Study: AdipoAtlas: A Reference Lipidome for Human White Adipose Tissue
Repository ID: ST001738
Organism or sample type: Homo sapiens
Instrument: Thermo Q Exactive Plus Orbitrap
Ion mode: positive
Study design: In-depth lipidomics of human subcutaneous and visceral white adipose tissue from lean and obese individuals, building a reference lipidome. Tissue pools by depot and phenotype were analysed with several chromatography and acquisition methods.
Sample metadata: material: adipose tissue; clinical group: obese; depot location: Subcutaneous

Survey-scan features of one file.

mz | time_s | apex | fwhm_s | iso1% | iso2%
184.144 | 409 | 5.1e5 | 7 | - | -
158.012 | 410 | 2.0e6 | 6 | 5 | -
159.970 | 410 | 1.6e6 | 6 | - | -
158.972 | 410 | 6.6e5 | 7 | - | -
161.082 | 411 | 2.0e6 | 2 | - | -
165.077 | 411 | 1.6e6 | 3 | - | -
179.093 | 411 | 1.5e6 | 4 | - | -
175.098 | 411 | 1.1e6 | 4 | - | -
152.082 | 411 | 9.9e5 | 4 | 11 | -
188.093 | 411 | 5.6e5 | 3 | - | -
177.077 | 411 | 5.1e5 | 3 | 12 | -
166.097 | 411 | 4.8e5 | 4 | - | -
268.998 | 412 | 3.6e6 | 2 | - | -
200.997 | 412 | 3.2e6 | 3 | - | -
518.317 | 412 | 2.8e6 | 2 | 57 | -
151.098 | 412 | 2.4e6 | 4 | - | -
222.005 | 412 | 1.4e6 | 2 | - | -
167.129 | 412 | 8.7e5 | 9 | - | -
204.124 | 412 | 5.8e5 | 9 | - | -
200.004 | 412 | 5.0e5 | 2 | - | -
169.108 | 412 | 4.8e5 | 9 | - | -
157.975 | 413 | 3.8e6 | 3 | - | -
180.978 | 413 | 2.3e6 | 2 | 5 | -
158.012 | 413 | 2.2e6 | 3 | - | -
262.981 | 413 | 1.7e6 | 2 | - | -
159.970 | 413 | 1.4e6 | 3 | - | -
280.954 | 413 | 8.1e5 | 2 | - | -
540.832 | 413 | 7.7e5 | 2 | - | -
520.795 | 413 | 6.4e5 | 3 | - | -
184.144 | 413 | 5.6e5 | 2 | - | -
573.708 | 415 | 5.4e5 | 10 | - | -
151.098 | 415 | 1.9e6 | 3 | - | -
200.093 | 415 | 5.5e5 | 2 | - | -
173.082 | 415 | 4.9e5 | 2 | - | -
284.972 | 416 | 1.4e6 | 5 | - | -
164.921 | 416 | 1.3e6 | 6 | - | -
202.975 | 416 | 1.1e6 | 8 | - | -
202.969 | 416 | 9.6e5 | 5 | - | -
180.894 | 416 | 7.0e5 | 7 | - | -
185.959 | 416 | 6.6e5 | 6 | - | -
